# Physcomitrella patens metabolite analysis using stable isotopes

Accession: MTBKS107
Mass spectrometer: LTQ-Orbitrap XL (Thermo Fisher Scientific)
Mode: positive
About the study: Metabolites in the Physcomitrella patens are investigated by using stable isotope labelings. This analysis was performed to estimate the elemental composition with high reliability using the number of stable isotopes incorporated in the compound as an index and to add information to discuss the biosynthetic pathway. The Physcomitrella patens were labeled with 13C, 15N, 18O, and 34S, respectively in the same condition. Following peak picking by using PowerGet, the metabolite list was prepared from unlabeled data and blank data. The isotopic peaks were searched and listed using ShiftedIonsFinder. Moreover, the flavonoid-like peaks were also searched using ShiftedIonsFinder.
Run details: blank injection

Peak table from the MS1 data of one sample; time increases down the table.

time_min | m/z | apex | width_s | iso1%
8.12 | 1083.685 | 2.8e3 | 28 | 81
8.25 | 303.884 | 1.3e4 | 10 | -
8.25 | 176.930 | 4.9e3 | 36 | -
8.25 | 202.951 | 2.8e3 | 119 | -
8.29 | 204.159 | 2.7e3 | 120 | -
8.51 | 303.884 | 2.2e4 | 10 | -
8.51 | 112.018 | 1.5e4 | 10 | -
8.51 | 186.981 | 1.2e4 | 10 | -
8.51 | 187.957 | 5.1e3 | 23 | -
8.51 | 201.112 | 3.1e3 | 133 | -
8.51 | 235.943 | 2.9e3 | 156 | -
8.55 | 232.985 | 9.0e3 | 18 | -
8.55 | 100.510 | 5.4e3 | 13 | -
8.55 | 143.959 | 4.2e3 | 18 | -
8.55 | 456.919 | 3.9e3 | 18 | -
8.55 | 110.522 | 3.2e3 | 80 | -
8.55 | 197.659 | 3.2e3 | 26 | -
8.59 | 100.112 | 5.0e3 | 21 | -
8.73 | 120.110 | 3.2e3 | 262 | -
8.77 | 186.981 | 4.3e3 | 18 | -
8.77 | 214.107 | 2.8e3 | 52 | -
8.77 | 230.993 | 2.7e3 | 146 | -
8.90 | 215.164 | 3.4e3 | 83 | -
8.90 | 578.939 | 2.9e3 | 24 | -
8.94 | 209.024 | 2.0e4 | 179 | -
8.99 | 185.154 | 4.7e3 | 333 | -
9.03 | 149.045 | 3.0e4 | 101 | -
9.03 | 229.032 | 3.6e3 | 341 | -
9.03 | 150.014 | 3.6e3 | 263 | -
9.03 | 228.038 | 2.9e3 | 281 | -
9.03 | 178.538 | 2.7e3 | 68 | -
9.07 | 193.034 | 1.3e4 | 26 | -
9.07 | 175.024 | 1.1e4 | 21 | -
9.07 | 291.951 | 7.6e3 | 26 | -
9.12 | 287.980 | 1.7e4 | 28 | -
9.12 | 309.022 | 2.8e3 | 36 | -
9.16 | 242.982 | 4.7e3 | 28 | -
9.16 | 262.998 | 3.4e3 | 31 | -
9.21 | 337.975 | 1.8e4 | 26 | -
9.21 | 232.985 | 8.8e3 | 21 | -
9.25 | 135.945 | 3.0e4 | 10 | -
9.25 | 217.957 | 3.0e4 | 10 | -
9.25 | 236.939 | 2.6e4 | 13 | -
9.25 | 204.985 | 2.5e4 | 15 | -
9.25 | 145.930 | 2.4e4 | 10 | -
9.25 | 255.988 | 2.4e4 | 65 | -
9.25 | 280.004 | 2.3e4 | 18 | -
9.25 | 194.941 | 2.0e4 | 10 | -
9.25 | 283.983 | 1.9e4 | 13 | -
9.25 | 201.008 | 1.8e4 | 10 | -
9.25 | 232.987 | 1.6e4 | 13 | -
9.25 | 140.962 | 1.6e4 | 10 | -
9.25 | 232.975 | 1.4e4 | 13 | -
9.25 | 456.919 | 1.3e4 | 15 | -
9.25 | 237.959 | 1.2e4 | 13 | -
9.25 | 274.007 | 1.2e4 | 13 | -
9.25 | 100.510 | 1.2e4 | 10 | -
9.25 | 232.973 | 1.2e4 | 21 | -
9.25 | 156.966 | 1.2e4 | 10 | -
9.25 | 128.951 | 1.2e4 | 10 | -
9.25 | 181.988 | 1.1e4 | 10 | -
9.25 | 204.967 | 1.1e4 | 10 | -
9.25 | 143.959 | 1.0e4 | 15 | -
9.25 | 176.930 | 9.8e3 | 10 | -
9.25 | 187.957 | 9.3e3 | 10 | -
9.25 | 259.050 | 9.0e3 | 13 | -
9.25 | 310.053 | 8.6e3 | 26 | -
9.25 | 207.969 | 7.0e3 | 13 | -
9.25 | 192.953 | 6.7e3 | 10 | -
9.25 | 189.958 | 5.9e3 | 15 | -
9.25 | 232.968 | 5.9e3 | 10 | -
9.25 | 210.964 | 5.8e3 | 10 | -
9.25 | 443.215 | 5.4e3 | 21 | -
9.25 | 238.977 | 5.2e3 | 13 | -
9.25 | 252.011 | 5.1e3 | 13 | -
9.25 | 232.993 | 4.7e3 | 18 | -
9.25 | 218.024 | 4.5e3 | 15 | -
9.25 | 225.988 | 4.3e3 | 15 | -
9.25 | 190.951 | 4.2e3 | 13 | -
9.25 | 311.996 | 3.8e3 | 34 | -
9.25 | 231.988 | 3.8e3 | 10 | -
9.25 | 232.967 | 3.6e3 | 21 | -
9.25 | 353.023 | 3.4e3 | 34 | -
9.25 | 145.954 | 3.3e3 | 18 | -
9.25 | 258.983 | 3.3e3 | 18 | -
9.25 | 332.978 | 2.9e3 | 34 | -
9.37 | 391.275 | 3.7e3 | 13 | -
9.42 | 172.170 | 1.7e4 | 567 | -
9.42 | 138.507 | 8.0e3 | 50 | -
9.46 | 154.159 | 1.6e4 | 323 | -
9.55 | 155.107 | 8.8e3 | 348 | -
9.55 | 228.034 | 5.6e3 | 343 | -
9.55 | 180.074 | 2.7e3 | 318 | -
9.64 | 137.132 | 1.4e4 | 403 | 8
9.64 | 115.112 | 4.2e3 | 183 | -
9.73 | 159.969 | 1.7e4 | 149 | -
9.77 | 129.127 | 1.9e4 | 331 | -
9.77 | 134.987 | 1.5e4 | 42 | -
9.77 | 146.938 | 1.0e4 | 29 | -
9.77 | 101.060 | 1.0e4 | 151 | -
